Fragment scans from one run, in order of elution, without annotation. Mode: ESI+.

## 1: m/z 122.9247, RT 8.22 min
mz;Abund
60.0755;461
83.8817;430
105.0701;999
109.1412;453

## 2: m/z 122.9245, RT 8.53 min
mz;Abund
67.0546;999
105.0698;875

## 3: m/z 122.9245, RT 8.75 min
mz;Abund
67.0542;811
104.0705;933
105.0699;999

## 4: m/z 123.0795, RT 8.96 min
mz;Abund
81.0445;29
82.0526;285
83.0604;28
83.0703;20
123.0805;999

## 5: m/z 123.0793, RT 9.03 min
mz;Abund
61.9891;16
82.0524;101
83.0601;34
123.0804;999

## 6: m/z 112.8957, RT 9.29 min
mz;Abund
69.0448;351
70.0653;443
95.0600;83
96.0808;999
112.8956;676

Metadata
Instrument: Q Exactive
Run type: blank
Project: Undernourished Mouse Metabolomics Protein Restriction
